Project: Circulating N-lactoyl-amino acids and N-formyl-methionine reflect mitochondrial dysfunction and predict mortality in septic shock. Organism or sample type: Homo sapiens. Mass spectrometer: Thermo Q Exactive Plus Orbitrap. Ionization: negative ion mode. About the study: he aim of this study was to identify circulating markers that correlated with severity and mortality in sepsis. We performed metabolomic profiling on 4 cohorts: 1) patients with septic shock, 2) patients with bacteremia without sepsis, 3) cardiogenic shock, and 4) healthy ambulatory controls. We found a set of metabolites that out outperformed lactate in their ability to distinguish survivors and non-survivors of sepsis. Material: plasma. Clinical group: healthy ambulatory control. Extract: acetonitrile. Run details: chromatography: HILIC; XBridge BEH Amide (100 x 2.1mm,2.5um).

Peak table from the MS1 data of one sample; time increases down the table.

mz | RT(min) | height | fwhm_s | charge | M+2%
142.087 | 4.73 | 2.2e5 | 6 | - | -
409.035 | 4.73 | 2.0e5 | 9 | - | -
504.133 | 4.73 | 1.8e5 | 7 | - | -
226.058 | 4.73 | 1.6e5 | 7 | - | -
267.010 | 4.73 | 1.2e5 | 12 | - | -
403.122 | 4.73 | 1.1e5 | 6 | - | -
199.098 | 4.73 | 5.1e4 | 5 | - | -
139.021 | 4.73 | 4.7e4 | 13 | - | -
674.077 | 4.73 | 4.1e4 | 4 | - | -
709.153 | 4.73 | 3.4e4 | 6 | - | -
233.155 | 4.73 | 3.4e4 | 9 | - | -
136.991 | 4.73 | 2.7e4 | 33 | - | -
287.975 | 4.73 | 2.7e4 | 7 | - | -
144.057 | 4.73 | 2.6e4 | 7 | - | -
624.339 | 4.75 | 4.2e5 | 5 | 1 | -
403.027 | 4.75 | 4.0e5 | 8 | 1 | 7
608.049 | 4.75 | 2.9e5 | 7 | - | -
322.065 | 4.75 | 1.9e5 | 7 | - | -
305.039 | 4.75 | 1.4e5 | 6 | - | -
166.003 | 4.75 | 1.4e5 | 7 | - | -
646.321 | 4.75 | 1.1e5 | 5 | - | -
106.044 | 4.75 | 7.9e4 | 5 | - | -
211.002 | 4.75 | 5.3e4 | 6 | - | -
201.113 | 4.75 | 5.1e4 | 6 | - | -
166.013 | 4.75 | 4.2e4 | 8 | - | -
241.217 | 4.75 | 2.5e4 | 9 | - | -
468.171 | 4.77 | 5.5e5 | 6 | 1 | -
146.046 | 4.77 | 5.1e5 | 4 | - | -
222.135 | 4.77 | 4.6e5 | 9 | 1 | -
797.096 | 4.77 | 3.1e5 | 8 | 1 | -
214.102 | 4.77 | 3.0e5 | 6 | - | -
112.015 | 4.77 | 3.0e5 | 11 | - | -
122.000 | 4.77 | 2.7e5 | 8 | - | -
673.193 | 4.77 | 2.4e5 | 6 | 1 | -
163.040 | 4.77 | 1.1e5 | 6 | - | -
125.900 | 4.77 | 6.8e4 | 18 | - | -
466.206 | 4.77 | 6.3e4 | 5 | - | -
181.064 | 4.77 | 5.6e4 | 6 | - | -
213.096 | 4.77 | 5.5e4 | 5 | - | -
180.700 | 4.77 | 5.4e4 | 7 | - | -
183.379 | 4.77 | 4.8e4 | 8 | - | -
282.034 | 4.77 | 4.7e4 | 13 | - | -
472.031 | 4.77 | 4.5e4 | 7 | - | -
93.035 | 4.77 | 4.2e4 | 6 | - | -
878.213 | 4.77 | 4.1e4 | 5 | - | -
570.093 | 4.77 | 3.5e4 | 6 | - | -
384.066 | 4.77 | 3.5e4 | 5 | - | -
385.088 | 4.79 | 7.3e5 | 7 | 1 | -
262.070 | 4.79 | 4.5e5 | 8 | - | -
360.130 | 4.79 | 2.4e5 | 6 | - | -
590.109 | 4.79 | 2.3e5 | 8 | - | -
140.023 | 4.79 | 1.5e5 | 9 | - | -
283.030 | 4.79 | 1.5e5 | 13 | - | -
383.123 | 4.79 | 1.5e5 | 6 | - | -
241.988 | 4.79 | 1.1e5 | 12 | - | -
202.049 | 4.79 | 1.1e5 | 8 | - | -
281.957 | 4.79 | 8.7e4 | 9 | - | -
813.070 | 4.79 | 8.6e4 | 7 | - | -
238.025 | 4.79 | 8.4e4 | 7 | - | -
541.265 | 4.79 | 7.6e4 | 5 | - | -
588.144 | 4.79 | 7.4e4 | 5 | - | -
401.062 | 4.79 | 6.7e4 | 6 | - | -
148.040 | 4.79 | 6.7e4 | 12 | - | -
795.130 | 4.79 | 6.1e4 | 6 | - | -
606.083 | 4.79 | 5.4e4 | 5 | - | -
379.069 | 4.79 | 5.0e4 | 9 | - | -
405.105 | 4.79 | 5.0e4 | 6 | - | -
294.993 | 4.79 | 4.7e4 | 11 | - | -
208.062 | 4.79 | 4.5e4 | 5 | - | -
277.074 | 4.79 | 4.5e4 | 9 | - | -
119.050 | 4.79 | 4.2e4 | 5 | - | -
158.939 | 4.79 | 4.2e4 | 19 | - | -
192.023 | 4.79 | 4.0e4 | 22 | - | -
280.084 | 4.79 | 3.9e4 | 9 | - | -
325.077 | 4.79 | 3.8e4 | 5 | - | -
116.026 | 4.79 | 3.1e4 | 31 | - | -
650.033 | 4.79 | 2.8e4 | 6 | - | -
373.044 | 4.79 | 2.6e4 | 6 | - | -
366.055 | 4.79 | 2.6e4 | 7 | - | -
87.009 | 4.81 | 4.5e5 | 7 | - | -
445.012 | 4.81 | 1.6e5 | 9 | - | -
319.080 | 4.81 | 8.7e4 | 5 | - | -
171.066 | 4.81 | 8.2e4 | 7 | - | -
467.091 | 4.81 | 8.1e4 | 8 | - | -
122.025 | 4.81 | 7.8e4 | 41 | - | -
407.070 | 4.81 | 5.9e4 | 8 | - | -
217.083 | 4.81 | 5.8e4 | 5 | - | -
317.114 | 4.81 | 5.2e4 | 5 | - | -
278.044 | 4.81 | 4.7e4 | 7 | - | -
339.056 | 4.81 | 3.5e4 | 9 | - | -
264.035 | 4.83 | 5.1e5 | 12 | - | -
146.082 | 4.83 | 5.0e5 | 4 | - | -
239.991 | 4.83 | 3.0e5 | 12 | - | -
182.116 | 4.83 | 1.6e5 | 8 | - | -
136.040 | 4.83 | 8.3e4 | 9 | - | -
182.014 | 4.83 | 6.6e4 | 8 | - | -
447.009 | 4.83 | 5.5e4 | 9 | - | -
404.991 | 4.83 | 5.5e4 | 4 | - | -
182.003 | 4.83 | 4.8e4 | 15 | - | -
491.039 | 4.83 | 4.5e4 | 9 | - | -
208.935 | 4.83 | 4.1e4 | 17 | - | -
154.051 | 4.83 | 3.9e4 | 11 | - | -
182.052 | 4.83 | 3.6e4 | 11 | - | -
99.926 | 4.83 | 3.5e4 | 44 | - | -
97.030 | 4.83 | 2.7e4 | 6 | - | -
362.096 | 4.83 | 2.3e4 | 9 | - | -
134.028 | 4.85 | 5.5e5 | 6 | - | -
534.050 | 4.85 | 4.5e5 | 4 | - | -
339.092 | 4.85 | 4.0e5 | 11 | 1 | -
106.041 | 4.85 | 9.2e4 | 50 | - | -
239.092 | 4.85 | 6.1e4 | 11 | - | -
200.986 | 4.85 | 5.9e4 | 19 | - | -
299.968 | 4.85 | 5.6e4 | 14 | - | -
200.969 | 4.85 | 4.9e4 | 5 | - | -
219.048 | 4.85 | 3.4e4 | 6 | - | -
94.972 | 4.85 | 2.9e4 | 11 | - | -
114.028 | 4.85 | 2.4e4 | 7 | - | -
284.268 | 4.85 | 2.3e4 | 29 | - | -
87.009 | 4.87 | 5.8e5 | 12 | - | -
198.075 | 4.87 | 4.9e5 | 6 | - | -
476.025 | 4.87 | 4.7e5 | 6 | - | -
145.014 | 4.87 | 2.6e5 | 12 | - | -
156.053 | 4.87 | 2.6e5 | 15 | - | -
296.135 | 4.87 | 1.9e5 | 6 | - | -
333.057 | 4.87 | 1.8e5 | 7 | - | -
144.067 | 4.87 | 1.7e5 | 7 | - | -
192.029 | 4.87 | 1.6e5 | 12 | - | -
132.868 | 4.87 | 1.4e5 | 16 | - | -
156.064 | 4.87 | 1.2e5 | 9 | - | -
271.155 | 4.87 | 1.2e5 | 6 | - | -
345.003 | 4.87 | 9.2e4 | 7 | - | -
292.034 | 4.87 | 6.2e4 | 6 | - | -
113.047 | 4.87 | 4.2e4 | 11 | - | -
361.008 | 4.87 | 3.8e4 | 13 | - | -
136.007 | 4.87 | 2.7e4 | 6 | - | -
227.961 | 4.89 | 4.6e5 | 5 | - | -
307.047 | 4.89 | 4.2e5 | 7 | - | -
564.997 | 4.89 | 2.2e5 | 6 | - | -
129.032 | 4.89 | 2.0e5 | 6 | - | -
623.022 | 4.89 | 1.8e5 | 6 | - | -
251.018 | 4.89 | 1.7e5 | 5 | - | -
136.892 | 4.89 | 1.5e5 | 7 | - | -
210.038 | 4.89 | 1.2e5 | 14 | - | -
278.981 | 4.89 | 1.1e5 | 9 | - | -
189.040 | 4.89 | 1.0e5 | 5 | - | -
351.011 | 4.89 | 9.4e4 | 7 | - | -
134.865 | 4.89 | 7.8e4 | 11 | - | -
123.961 | 4.89 | 7.6e4 | 5 | - | -
156.013 | 4.89 | 7.0e4 | 50 | - | -
84.046 | 4.89 | 5.8e4 | 5 | - | -
185.994 | 4.89 | 4.6e4 | 6 | - | -
135.895 | 4.89 | 4.4e4 | 13 | - | -
386.988 | 4.89 | 4.2e4 | 6 | - | -
579.058 | 4.89 | 4.1e4 | 5 | - | -
137.025 | 4.89 | 3.1e4 | 7 | - | -
154.037 | 4.89 | 2.6e4 | 11 | - | -
215.015 | 4.89 | 2.6e4 | 42 | - | -
79.957 | 4.91 | 7.4e5 | 6 | - | -
418.001 | 4.91 | 5.4e5 | 6 | - | -
275.032 | 4.91 | 4.0e5 | 6 | - | -
543.016 | 4.91 | 3.5e5 | 5 | - | -
286.978 | 4.91 | 2.5e5 | 6 | - | -
124.004 | 4.91 | 2.3e5 | 5 | - | -
88.041 | 4.91 | 2.2e5 | 7 | - | -
285.095 | 4.91 | 2.1e5 | 7 | - | -
164.000 | 4.91 | 2.1e5 | 7 | - | -
194.906 | 4.91 | 1.7e5 | 17 | - | -
338.110 | 4.91 | 1.7e5 | 8 | - | -
310.115 | 4.91 | 1.6e5 | 5 | - | -
175.018 | 4.91 | 1.5e5 | 6 | - | -
150.017 | 4.91 | 1.5e5 | 8 | - | -
353.007 | 4.91 | 1.2e5 | 6 | - | -
326.109 | 4.91 | 1.0e5 | 11 | - | -
310.997 | 4.91 | 8.1e4 | 5 | - | -
174.077 | 4.91 | 8.1e4 | 6 | - | -
302.000 | 4.91 | 7.8e4 | 6 | - | -
297.973 | 4.91 | 7.6e4 | 5 | - | -
433.975 | 4.91 | 7.6e4 | 5 | - | -
306.087 | 4.91 | 7.3e4 | 5 | - | -
369.121 | 4.91 | 7.0e4 | 11 | - | -
221.984 | 4.91 | 5.0e4 | 7 | - | -
349.125 | 4.91 | 4.8e4 | 7 | - | -
343.995 | 4.91 | 4.7e4 | 14 | - | -
121.992 | 4.91 | 4.2e4 | 5 | - | -
194.026 | 4.91 | 4.0e4 | 9 | - | -
206.010 | 4.93 | 5.1e5 | 13 | - | -
292.140 | 4.93 | 2.5e5 | 14 | - | -
298.160 | 4.93 | 2.4e5 | 14 | - | -
334.082 | 4.93 | 2.0e5 | 7 | - | -
185.057 | 4.93 | 2.0e5 | 7 | - | -
181.966 | 4.93 | 1.7e5 | 8 | - | -
208.985 | 4.93 | 1.4e5 | 7 | - | -
288.014 | 4.93 | 1.3e5 | 9 | - | -
357.110 | 4.93 | 9.7e4 | 5 | - | -
246.003 | 4.93 | 7.3e4 | 6 | - | -
183.963 | 4.93 | 5.5e4 | 8 | - | -
493.035 | 4.93 | 3.2e4 | 7 | - | -
255.088 | 4.95 | 4.8e5 | 11 | 1 | -
169.062 | 4.95 | 2.0e5 | 8 | - | -
272.063 | 4.95 | 3.6e4 | 11 | - | -
102.056 | 4.97 | 2.8e5 | 7 | - | -
181.010 | 4.97 | 1.9e5 | 21 | - | -
158.119 | 4.97 | 1.6e5 | 5 | - | -
142.996 | 4.97 | 8.2e4 | 6 | - | -
397.116 | 4.97 | 6.7e4 | 15 | - | -
293.069 | 4.99 | 4.4e5 | 6 | - | -
299.089 | 4.99 | 3.4e5 | 5 | - | -
292.072 | 4.99 | 1.4e5 | 5 | - | -
202.109 | 4.99 | 8.6e4 | 5 | - | -
110.025 | 4.99 | 5.6e4 | 49 | - | -
128.072 | 5.01 | 5.0e5 | 6 | - | -
84.951 | 5.01 | 3.6e5 | 25 | - | -
245.043 | 5.01 | 3.5e5 | 8 | - | -
160.062 | 5.01 | 3.1e5 | 6 | - | -
264.035 | 5.01 | 3.0e5 | 7 | - | -
261.029 | 5.01 | 2.7e5 | 7 | - | -
116.973 | 5.01 | 2.2e5 | 9 | - | -
213.113 | 5.01 | 1.8e5 | 8 | - | -
247.040 | 5.01 | 1.4e5 | 7 | - | -
108.030 | 5.01 | 1.3e5 | 9 | - | -
193.018 | 5.01 | 9.5e4 | 5 | - | -
286.017 | 5.01 | 9.1e4 | 8 | - | -
95.014 | 5.02 | 6.5e5 | 3 | - | -
360.097 | 5.02 | 4.1e5 | 8 | - | -
278.062 | 5.02 | 3.3e5 | 5 | - | -
305.023 | 5.02 | 3.0e5 | 17 | - | -
142.051 | 5.02 | 2.8e5 | 8 | - | -
340.071 | 5.02 | 1.7e5 | 13 | - | -
209.067 | 5.02 | 1.3e5 | 7 | - | -
115.053 | 5.02 | 1.3e5 | 6 | - | -
114.936 | 5.02 | 1.2e5 | 39 | - | -
345.016 | 5.02 | 1.1e5 | 3 | - | -
290.100 | 5.02 | 8.5e4 | 6 | - | -
387.027 | 5.02 | 8.2e4 | 9 | - | -
370.182 | 5.04 | 6.7e5 | 10 | - | -
175.072 | 5.04 | 6.4e5 | 5 | - | -
83.014 | 5.04 | 6.4e5 | 3 | - | -
187.073 | 5.04 | 5.7e5 | 5 | - | -
253.081 | 5.04 | 4.6e5 | 6 | - | -
173.093 | 5.04 | 4.6e5 | 5 | - | -
125.007 | 5.04 | 3.9e5 | 8 | - | -
353.157 | 5.04 | 3.7e5 | 5 | - | -
215.044 | 5.04 | 3.6e5 | 16 | - | -
111.020 | 5.04 | 3.3e5 | 7 | - | -
326.146 | 5.04 | 3.1e5 | 7 | - | -
332.166 | 5.04 | 3.0e5 | 6 | - | -
359.177 | 5.04 | 2.7e5 | 5 | - | -
132.067 | 5.04 | 2.1e5 | 5 | - | -
217.048 | 5.04 | 1.9e5 | 8 | - | -
125.004 | 5.04 | 1.8e5 | 9 | - | -
313.115 | 5.04 | 1.6e5 | 9 | - | -
176.039 | 5.04 | 1.4e5 | 5 | - | -
160.007 | 5.04 | 1.3e5 | 16 | - | -
346.091 | 5.04 | 1.2e5 | 8 | - | -
320.112 | 5.04 | 9.3e4 | 6 | - | -
147.086 | 5.04 | 7.6e4 | 6 | - | -
161.009 | 5.04 | 7.2e4 | 9 | - | -
73.021 | 5.06 | 6.8e5 | 3 | - | -
129.019 | 5.06 | 5.3e5 | 26 | - | -
85.005 | 5.06 | 4.9e5 | 44 | - | -
356.158 | 5.06 | 4.6e5 | 7 | - | -
278.118 | 5.06 | 4.3e5 | 12 | - | -
296.135 | 5.06 | 3.1e5 | 8 | - | -
302.155 | 5.06 | 3.1e5 | 7 | - | -
201.113 | 5.06 | 2.6e5 | 7 | - | -
199.098 | 5.06 | 2.3e5 | 5 | - | -
179.136 | 5.06 | 2.1e5 | 14 | - | -
89.053 | 5.06 | 1.5e5 | 14 | - | -
328.107 | 5.06 | 1.3e5 | 8 | - | -
100.004 | 5.06 | 9.4e4 | 75 | - | -
147.947 | 5.06 | 6.4e4 | 18 | - | -
269.088 | 5.08 | 4.6e5 | 12 | - | -
135.048 | 5.08 | 3.4e5 | 6 | - | -
565.302 | 5.08 | 3.3e5 | 9 | 1 | -
227.079 | 5.08 | 3.1e5 | 13 | - | -
89.027 | 5.08 | 3.0e5 | 13 | - | -
128.005 | 5.08 | 2.8e5 | 13 | - | -
88.012 | 5.08 | 2.7e5 | 12 | - | -
86.033 | 5.08 | 2.1e5 | 13 | - | -
225.054 | 5.08 | 2.0e5 | 16 | - | -
185.065 | 5.08 | 2.0e5 | 13 | - | -
259.013 | 5.08 | 1.8e5 | 10 | - | -
307.084 | 5.08 | 1.7e5 | 13 | - | -
399.682 | 5.08 | 1.7e5 | 5 | - | -
246.981 | 5.08 | 1.4e5 | 13 | - | -
317.118 | 5.08 | 1.3e5 | 14 | - | -
311.099 | 5.08 | 1.2e5 | 12 | - | -
178.974 | 5.08 | 9.7e4 | 5 | - | -
313.105 | 5.08 | 7.8e4 | 7 | - | -
299.098 | 5.10 | 7.0e5 | 6 | - | -
305.119 | 5.10 | 6.1e5 | 5 | - | -
191.056 | 5.10 | 5.6e5 | 7 | - | -
133.051 | 5.10 | 4.0e5 | 6 | - | -
311.666 | 5.10 | 3.9e5 | 6 | 2 | -
145.062 | 5.10 | 3.7e5 | 13 | - | -
321.081 | 5.10 | 2.6e5 | 15 | - | -
325.125 | 5.10 | 1.9e5 | 6 | - | -
318.114 | 5.10 | 1.4e5 | 12 | - | -
219.046 | 5.10 | 1.4e5 | 20 | - | -
113.993 | 5.10 | 1.3e5 | 10 | - | -
373.164 | 5.10 | 1.2e5 | 9 | - | -
314.092 | 5.10 | 1.1e5 | 9 | - | -
243.049 | 5.10 | 9.5e4 | 10 | - | -
238.030 | 5.10 | 8.2e4 | 9 | - | -
196.073 | 5.12 | 7.7e5 | 5 | - | -
114.020 | 5.12 | 7.4e5 | 8 | - | -
259.077 | 5.12 | 6.0e5 | 14 | - | -
253.057 | 5.12 | 5.8e5 | 15 | 1 | -
319.115 | 5.12 | 5.5e5 | 5 | - | -
325.135 | 5.12 | 4.1e5 | 5 | - | -
401.698 | 5.12 | 4.1e5 | 7 | - | -
139.051 | 5.12 | 3.6e5 | 5 | - | -
267.079 | 5.12 | 3.6e5 | 14 | - | -
404.708 | 5.12 | 3.1e5 | 7 | - | -
113.020 | 5.12 | 2.9e5 | 10 | - | -
494.740 | 5.12 | 2.4e5 | 5 | - | -
312.094 | 5.12 | 2.2e5 | 9 | - | -
401.076 | 5.12 | 2.0e5 | 13 | - | -
114.992 | 5.12 | 1.9e5 | 10 | - | -
84.009 | 5.12 | 1.8e5 | 13 | - | -
264.072 | 5.12 | 1.8e5 | 9 | - | -
277.087 | 5.12 | 1.5e5 | 14 | - | -
413.116 | 5.12 | 1.5e5 | 13 | - | -
179.029 | 5.12 | 1.4e5 | 12 | - | -
200.987 | 5.12 | 1.3e5 | 7 | - | -
210.071 | 5.12 | 1.3e5 | 16 | - | -
128.010 | 5.12 | 1.2e5 | 9 | - | -
178.072 | 5.12 | 1.0e5 | 14 | - | -
127.051 | 5.12 | 9.2e4 | 14 | - | -
225.062 | 5.14 | 5.7e5 | 12 | - | -
272.098 | 5.14 | 4.6e5 | 12 | - | -
171.066 | 5.14 | 4.5e5 | 6 | - | -
311.110 | 5.14 | 3.5e5 | 5 | - | -
127.001 | 5.14 | 3.4e5 | 15 | - | -
407.096 | 5.14 | 3.4e5 | 13 | - | -
369.110 | 5.14 | 2.9e5 | 15 | - | -
153.059 | 5.14 | 2.4e5 | 10 | - | -
92.031 | 5.14 | 2.4e5 | 10 | - | -
270.092 | 5.14 | 2.3e5 | 10 | - | -
201.038 | 5.14 | 2.3e5 | 13 | - | -
99.028 | 5.14 | 2.0e5 | 10 | - | -
215.047 | 5.14 | 1.6e5 | 16 | - | -
91.004 | 5.14 | 1.3e5 | 15 | - | -
126.020 | 5.14 | 1.2e5 | 13 | - | -
158.034 | 5.14 | 9.1e4 | 6 | - | -
174.037 | 5.14 | 8.7e4 | 15 | - | -
76.040 | 5.16 | 7.4e5 | 12 | - | -
159.077 | 5.16 | 7.3e5 | 6 | - | -
97.030 | 5.16 | 7.3e5 | 12 | - | -
163.061 | 5.16 | 6.9e5 | 7 | - | -
321.114 | 5.16 | 6.4e5 | 9 | - | -
370.156 | 5.16 | 6.3e5 | 10 | - | -
115.040 | 5.16 | 5.9e5 | 14 | - | -
364.137 | 5.16 | 5.6e5 | 13 | - | -
310.098 | 5.16 | 5.5e5 | 5 | - | -
77.016 | 5.16 | 5.4e5 | 10 | - | -
102.046 | 5.16 | 5.4e5 | 13 | - | -
135.048 | 5.16 | 5.2e5 | 6 | - | -
156.027 | 5.16 | 5.1e5 | 12 | - | -
117.033 | 5.16 | 4.9e5 | 10 | - | -
231.082 | 5.16 | 4.9e5 | 12 | - | -
275.108 | 5.16 | 4.7e5 | 12 | - | -
316.117 | 5.16 | 4.6e5 | 5 | - | -
405.177 | 5.16 | 4.2e5 | 6 | - | -
94.039 | 5.16 | 4.1e5 | 13 | - | -
107.035 | 5.16 | 4.1e5 | 10 | - | -
99.046 | 5.16 | 4.1e5 | 12 | - | -
120.057 | 5.16 | 3.9e5 | 13 | - | -
135.035 | 5.16 | 3.8e5 | 8 | - | -
378.140 | 5.16 | 3.3e5 | 12 | - | -
125.053 | 5.16 | 2.9e5 | 6 | - | -
81.035 | 5.16 | 2.5e5 | 12 | - | -
327.101 | 5.16 | 2.3e5 | 19 | - | -
88.040 | 5.16 | 2.3e5 | 13 | - | -
133.014 | 5.16 | 2.0e5 | 19 | - | -
205.052 | 5.16 | 1.9e5 | 13 | - | -
271.067 | 5.16 | 1.9e5 | 13 | - | -
309.132 | 5.16 | 1.8e5 | 6 | - | -
303.112 | 5.16 | 1.8e5 | 10 | - | -
134.977 | 5.16 | 1.7e5 | 6 | - | -
107.042 | 5.16 | 1.7e5 | 12 | - | -
552.192 | 5.16 | 1.7e5 | 15 | - | -
345.161 | 5.16 | 1.5e5 | 5 | - | -
76.028 | 5.16 | 1.5e5 | 12 | - | -
387.122 | 5.16 | 1.2e5 | 9 | - | -
207.051 | 5.16 | 9.6e4 | 17 | - | -
247.069 | 5.16 | 9.1e4 | 15 | - | -
214.928 | 5.16 | 8.2e4 | 6 | - | -
408.687 | 5.18 | 7.6e5 | 5 | - | -
99.009 | 5.18 | 7.5e5 | 12 | - | -
153.017 | 5.18 | 6.7e5 | 14 | - | -
310.658 | 5.18 | 6.5e5 | 5 | 2 | -
117.019 | 5.18 | 5.2e5 | 12 | - | -
559.209 | 5.18 | 4.7e5 | 16 | - | -
112.017 | 5.18 | 4.6e5 | 10 | - | -
403.700 | 5.18 | 4.6e5 | 7 | - | -
110.045 | 5.18 | 3.9e5 | 12 | - | -
261.059 | 5.18 | 3.7e5 | 14 | - | -
152.056 | 5.18 | 3.0e5 | 12 | - | -
169.070 | 5.18 | 2.9e5 | 13 | - | -
